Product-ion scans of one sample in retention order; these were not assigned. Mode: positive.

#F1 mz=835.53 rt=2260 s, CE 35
STRONG, 33-100%: 548.40,678.65,696.19,697.12,752.63,753.32,794.70,802.94,803.91,817.43
MEDIUM, 8-33%: 549.33,574.30,682.07,687.01,701.90,731.12,738.76,749.05,761.80,794.00,825.89,826.61

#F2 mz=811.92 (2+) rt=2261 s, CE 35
STRONG, 33-100%: 680.94,736.67,737.44
MEDIUM, 8-33%: 666.71,680.33,723.72,788.93,793.98,1165.58,1166.56,1223.58
WEAK, 0-8%: 672.17,679.73,723.10,728.21,728.94,995.53,1066.49,1067.43,1164.61,1167.54,1222.67

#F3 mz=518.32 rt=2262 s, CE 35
STRONG, 33-100%: 184.15,500.31

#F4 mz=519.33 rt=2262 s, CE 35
STRONG, 33-100%: 184.17,501.35
MEDIUM, 8-33%: 185.22

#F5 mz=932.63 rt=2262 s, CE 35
STRONG, 33-100%: 440.39,608.53,654.44,770.23,782.24,872.56
MEDIUM, 8-33%: 604.57,722.61,840.65

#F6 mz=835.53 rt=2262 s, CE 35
STRONG, 33-100%: 696.60,752.79,794.41,802.95,817.39
MEDIUM, 8-33%: 566.43,663.02,682.77,738.95,753.63,780.04,795.19,803.90,804.67,811.52,814.50,818.28,825.60,826.39
WEAK, 0-8%: 410.15,761.02,792.26

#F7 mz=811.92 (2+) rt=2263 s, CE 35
STRONG, 33-100%: 680.79,736.71,737.33,788.94
MEDIUM, 8-33%: 666.27,667.03,680.15,681.45,722.91,723.53,737.94,793.72,794.55,1066.59,1165.55,1166.57
WEAK, 0-8%: 728.81,1067.47,1164.62,1167.58,1222.61,1223.52

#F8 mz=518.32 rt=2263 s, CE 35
STRONG, 33-100%: 184.16,500.30

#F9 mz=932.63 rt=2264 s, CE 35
STRONG, 33-100%: 454.76,659.12,680.34,683.49,759.16
MEDIUM, 8-33%: 609.65

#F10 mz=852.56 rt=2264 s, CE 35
STRONG, 33-100%: 548.10,712.90,774.40
MEDIUM, 8-33%: 307.88,383.27,392.23,497.29,517.30,552.98,603.42,654.05,676.41,678.58,807.25,842.39
WEAK, 0-8%: 389.08,690.62

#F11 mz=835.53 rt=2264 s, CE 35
STRONG, 33-100%: 696.37,753.11,794.53,802.82,803.70,817.58
MEDIUM, 8-33%: 244.96,455.31,472.38,575.74,687.39,688.33,697.29,738.96,752.04,768.50,808.43,822.44,826.09
WEAK, 0-8%: 480.32,682.56,760.60

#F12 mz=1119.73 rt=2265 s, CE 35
STRONG, 33-100%: 796.26,1073.57
MEDIUM, 8-33%: 610.27,718.30,957.55

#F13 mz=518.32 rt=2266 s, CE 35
STRONG, 33-100%: 184.14,500.31

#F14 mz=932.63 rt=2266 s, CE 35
STRONG, 33-100%: 749.42
MEDIUM, 8-33%: 875.63,914.29

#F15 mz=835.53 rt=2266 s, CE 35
STRONG, 33-100%: 548.21,696.28,752.76,794.32,802.79,817.87
MEDIUM, 8-33%: 292.36,374.15,472.38,548.81,572.41,616.89,625.21,654.31,682.12,715.83,739.32,753.45,795.34,803.53,825.27,826.46

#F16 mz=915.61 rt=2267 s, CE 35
STRONG, 33-100%: 335.34,529.48,597.56,735.51,897.36

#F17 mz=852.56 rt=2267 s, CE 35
STRONG, 33-100%: 340.40,346.37,368.36,390.15,477.96,541.21,549.36,569.87,575.07,704.27,775.39,834.12
MEDIUM, 8-33%: 538.47

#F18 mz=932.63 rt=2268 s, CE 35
STRONG, 33-100%: 313.24,887.55
MEDIUM, 8-33%: 302.73,557.65,559.47,654.41,672.55,682.35,754.49,770.61,792.11,914.50
WEAK, 0-8%: 613.16

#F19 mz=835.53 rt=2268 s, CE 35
STRONG, 33-100%: 752.88,794.21,802.81,804.02
MEDIUM, 8-33%: 547.94,601.81,682.65,695.96,696.92,701.53,739.03,817.97
WEAK, 0-8%: 279.56,473.24,548.84,597.11,697.62,744.38,753.74,779.78,796.11,825.05

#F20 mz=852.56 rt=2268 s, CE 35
STRONG, 33-100%: 530.55,682.79,722.25,825.45
MEDIUM, 8-33%: 505.54,517.77,519.48,681.38,690.21,761.85,794.08,816.56,834.47

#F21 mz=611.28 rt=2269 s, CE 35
STRONG, 33-100%: 397.21,398.31,399.28,449.26,450.22,579.26
MEDIUM, 8-33%: 195.12,367.23,369.23,437.11,438.22,448.17
WEAK, 0-8%: 196.13,236.22,365.13,366.19,368.23,370.18,436.11,578.54,593.25,594.35

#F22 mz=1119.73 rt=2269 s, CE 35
STRONG, 33-100%: 484.52,696.31,887.14,1091.46,1101.67
MEDIUM, 8-33%: 962.52,1045.18

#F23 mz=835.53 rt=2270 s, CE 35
STRONG, 33-100%: 696.26,752.83,794.47,802.74,803.57,817.60,818.44
MEDIUM, 8-33%: 472.46,579.29,601.30,673.78,677.29,682.32,683.28,722.82,744.60,753.58,787.15,793.79,795.27,821.03,826.30

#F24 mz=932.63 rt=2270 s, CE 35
STRONG, 33-100%: 470.12,521.26,533.36,588.92,770.92,875.78

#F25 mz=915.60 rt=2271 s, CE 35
STRONG, 33-100%: 735.06,753.14
MEDIUM, 8-33%: 467.47,897.21

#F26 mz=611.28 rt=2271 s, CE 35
STRONG, 33-100%: 397.23,398.25,399.23,449.21,450.17,579.19
MEDIUM, 8-33%: 195.11,196.14,366.29,367.22,437.15,438.18,448.22,578.16
WEAK, 0-8%: 236.23,237.14,365.14,368.15,369.26,370.26,436.20,593.29

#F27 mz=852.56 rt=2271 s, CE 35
STRONG, 33-100%: 432.94,451.54,468.30,506.17,548.13
MEDIUM, 8-33%: 248.98,328.32,527.50,541.62,562.50,816.40,834.39
WEAK, 0-8%: 355.82,491.53,786.37,791.46,835.72

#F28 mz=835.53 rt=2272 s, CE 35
STRONG, 33-100%: 682.60,696.42,752.87,794.47,803.08,817.51
MEDIUM, 8-33%: 415.06,457.39,472.22,479.65,548.34,555.33,625.54,665.36,687.78,752.27,753.92,785.64,808.43
WEAK, 0-8%: 490.33,740.22,825.54

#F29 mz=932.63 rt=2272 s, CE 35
STRONG, 33-100%: 511.67,654.96,752.27,826.36,848.64,870.24
MEDIUM, 8-33%: 368.55,471.58,621.15,624.84,875.13,904.00

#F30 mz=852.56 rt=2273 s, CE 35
STRONG, 33-100%: 548.22,578.51,708.30,834.27
MEDIUM, 8-33%: 339.48,356.16,360.14,506.66,529.78,556.88,584.35,616.81,649.19,670.11,671.54,722.08,832.62
WEAK, 0-8%: 574.79,689.17

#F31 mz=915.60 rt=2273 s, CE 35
STRONG, 33-100%: 485.29,507.20,717.40,753.36,791.91,858.85,879.20
MEDIUM, 8-33%: 453.51,588.76,622.14,632.62,635.20,693.89,813.45,834.18

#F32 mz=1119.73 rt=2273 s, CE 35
STRONG, 33-100%: 653.06,777.22,893.75,957.47,988.92,1013.65
MEDIUM, 8-33%: 1083.37

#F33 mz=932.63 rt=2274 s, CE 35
STRONG, 33-100%: 356.52,376.99,681.43,776.41
MEDIUM, 8-33%: 533.03,553.45,624.15,768.56
WEAK, 0-8%: 654.23

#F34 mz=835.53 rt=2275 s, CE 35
STRONG, 33-100%: 548.39,696.12,794.16,802.78,803.55
MEDIUM, 8-33%: 472.25,553.89,642.45,682.70,696.84,704.19,739.06,745.01,753.00,753.85,794.92,808.87,817.45,821.80
WEAK, 0-8%: 373.04,473.18,826.32

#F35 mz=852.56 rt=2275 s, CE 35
STRONG, 33-100%: 542.16,544.09,548.51,779.11
MEDIUM, 8-33%: 504.27,506.37,596.03,690.03,790.39,798.69,806.67,816.18,834.49

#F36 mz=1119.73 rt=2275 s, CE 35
STRONG, 33-100%: 687.68,718.45,796.47,943.36
MEDIUM, 8-33%: 837.58,895.50,916.63

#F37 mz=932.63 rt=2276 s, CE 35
STRONG, 33-100%: 486.19,618.53,636.55,655.63,681.50,740.09,770.75,858.08
MEDIUM, 8-33%: 769.32,870.11,894.60,915.89

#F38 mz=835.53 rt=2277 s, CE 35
STRONG, 33-100%: 696.24,752.93,794.35,803.07
MEDIUM, 8-33%: 548.20,555.03,682.49,696.89,738.69,817.33
WEAK, 0-8%: 472.25,473.40,532.07,541.66,542.53,548.98,574.51,681.45,744.29,772.05,789.18,811.55

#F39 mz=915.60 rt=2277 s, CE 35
STRONG, 33-100%: 499.61,559.91,671.79,673.42,752.52,848.45
MEDIUM, 8-33%: 335.09,375.30,409.25,413.01,447.64,479.81,585.81,635.22,689.38,869.12,871.14
WEAK, 0-8%: 283.37

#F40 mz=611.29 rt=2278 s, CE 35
STRONG, 33-100%: 398.23,399.30,449.31,450.21,579.31
MEDIUM, 8-33%: 195.20,196.24,366.35,367.22,369.25,397.26,436.18,438.07,448.29
WEAK, 0-8%: 197.17,237.13,365.14,368.19,370.12,437.10,593.23,594.22

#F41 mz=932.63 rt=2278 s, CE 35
STRONG, 33-100%: 289.24,384.96,502.45,521.24,560.12,612.35,655.07,723.63,858.98
MEDIUM, 8-33%: 436.41,519.92,587.75,770.54,840.15,854.45

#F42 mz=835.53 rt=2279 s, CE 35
STRONG, 33-100%: 696.24,752.86,753.70,794.21,795.01,802.80,817.22
MEDIUM, 8-33%: 317.29,415.29,548.57,554.08,674.55,681.62,682.90,687.93,696.95,738.93,781.21,803.49,804.33,809.09,817.99

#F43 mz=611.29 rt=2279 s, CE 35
STRONG, 33-100%: 397.19,398.18,399.20,449.16,450.20,579.12
MEDIUM, 8-33%: 195.19,196.23,365.15,366.25,367.18,436.20,437.29,438.20,448.17
WEAK, 0-8%: 236.31,237.26,368.27,369.25,370.32,593.18,594.22

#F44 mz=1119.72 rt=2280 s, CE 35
STRONG, 33-100%: 869.88,889.54,920.17,1101.48
MEDIUM, 8-33%: 935.55

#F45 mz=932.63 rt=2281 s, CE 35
STRONG, 33-100%: 439.31,577.39,609.08,683.60,765.28,768.58,770.32,924.09
MEDIUM, 8-33%: 655.62,661.24,723.56,752.12,769.67

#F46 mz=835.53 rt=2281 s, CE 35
STRONG, 33-100%: 752.96,794.37,802.94
MEDIUM, 8-33%: 548.23,696.28,795.34,803.94
WEAK, 0-8%: 396.31,415.15,437.55,457.01,551.03,682.61,697.16,715.97,743.82,773.24,776.66,808.50,813.01,818.42,826.46

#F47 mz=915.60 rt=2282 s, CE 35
STRONG, 33-100%: 633.56,666.39,673.09,883.63,897.63
MEDIUM, 8-33%: 335.37,445.33,483.37,630.65,735.74,753.00,825.72

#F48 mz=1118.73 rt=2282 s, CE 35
STRONG, 33-100%: 758.41,776.14
MEDIUM, 8-33%: 683.46,964.33

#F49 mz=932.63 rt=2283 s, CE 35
STRONG, 33-100%: 547.53,770.53,837.37,872.34,918.09
MEDIUM, 8-33%: 275.16,487.61,608.16,720.42,773.32,914.48

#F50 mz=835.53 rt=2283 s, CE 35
STRONG, 33-100%: 696.55,752.71,753.44,802.92,817.69
MEDIUM, 8-33%: 458.69,479.32,549.12,682.40,697.42,738.92,794.42,803.70,825.79
WEAK, 0-8%: 490.29,591.81,681.54,731.29,764.16,795.53,799.39,821.90

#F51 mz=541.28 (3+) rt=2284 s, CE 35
STRONG, 33-100%: 736.46
MEDIUM, 8-33%: 491.35,509.67
WEAK, 0-8%: 497.77,525.68,680.05

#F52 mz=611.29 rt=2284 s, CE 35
STRONG, 33-100%: 397.21,398.25,399.34,449.17,450.18,579.32
MEDIUM, 8-33%: 195.13,196.19,237.32,366.16,367.20,370.30,437.16,438.03,448.15,578.12
WEAK, 0-8%: 236.23,365.14,368.29,369.11,436.35,592.99

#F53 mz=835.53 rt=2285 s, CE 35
STRONG, 33-100%: 682.78,696.73,753.04,794.42,803.14,804.02,817.63
MEDIUM, 8-33%: 415.22,469.64,566.35,583.14,585.30,715.32,738.85,784.72,795.36,812.22
WEAK, 0-8%: 553.95,744.05,763.95,778.56,781.81

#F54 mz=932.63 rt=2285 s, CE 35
STRONG, 33-100%: 648.67,701.22,720.42,904.68,914.62
MEDIUM, 8-33%: 654.11,808.51

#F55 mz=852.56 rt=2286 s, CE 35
STRONG, 33-100%: 400.98,492.26,548.10,549.01,558.72,624.42,630.92,717.09,740.30,756.01,774.02,810.80,826.96
MEDIUM, 8-33%: 368.36,603.48,607.57,627.43,641.24,701.55,708.74,718.27,781.36

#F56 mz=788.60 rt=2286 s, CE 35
STRONG, 33-100%: 344.13,451.60,502.32,548.36,608.23,625.42,681.87,714.07,728.67,737.10,756.28
MEDIUM, 8-33%: 289.38,331.03,506.39,522.36,592.44,603.37,629.09,652.33,681.00,766.58,768.37

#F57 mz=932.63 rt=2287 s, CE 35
STRONG, 33-100%: 493.41,681.53,915.14
MEDIUM, 8-33%: 560.15,563.86,769.83,841.97,914.31

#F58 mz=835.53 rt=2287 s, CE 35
STRONG, 33-100%: 682.78,696.56,753.10,794.31,802.90,803.71
MEDIUM, 8-33%: 341.13,409.43,472.05,738.88,754.01,767.75,776.88,785.90,795.19,812.28,812.97,817.19
WEAK, 0-8%: 478.26,589.47,699.37,706.68

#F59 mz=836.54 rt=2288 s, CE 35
STRONG, 33-100%: 539.06,540.13,549.26,558.37,575.42,609.30,666.72,682.74,717.35,795.48,804.00,818.06
MEDIUM, 8-33%: 284.12,580.14,599.99,606.63,617.33,636.15,696.83,697.47,723.45,793.63

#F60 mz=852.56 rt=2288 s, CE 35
STRONG, 33-100%: 509.80,630.43,669.87,778.81,794.25
MEDIUM, 8-33%: 381.21,497.46,567.27,706.92,786.36,806.75,834.84,835.56
WEAK, 0-8%: 748.29

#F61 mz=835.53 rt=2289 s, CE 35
STRONG, 33-100%: 682.36,696.27,752.86,794.17,794.88,802.95
MEDIUM, 8-33%: 508.08,548.02,548.81,555.46,560.39,693.30,696.99,699.58,738.82,739.56,744.88,753.85,784.98,803.61,825.98
WEAK, 0-8%: 537.39

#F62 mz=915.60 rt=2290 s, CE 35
STRONG, 33-100%: 500.50,505.34,506.62,589.01,740.50,897.53
MEDIUM, 8-33%: 452.28,528.50,614.35,765.39,795.57,898.22

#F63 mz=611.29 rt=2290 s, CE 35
STRONG, 33-100%: 397.18,398.22,399.20,449.16,450.15,579.37
MEDIUM, 8-33%: 195.17,366.18,367.25,369.27,370.37,437.11,438.16,448.16,578.51
WEAK, 0-8%: 196.22,197.23,236.23,237.23,368.17,436.13,593.11

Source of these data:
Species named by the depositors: Spinacia oleracea
MS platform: LTQ-FT (Thermo Fisher Scientific)
Sample: cultivar: Nihon; tissue: leaf; organism: Spinacia oleracea
Data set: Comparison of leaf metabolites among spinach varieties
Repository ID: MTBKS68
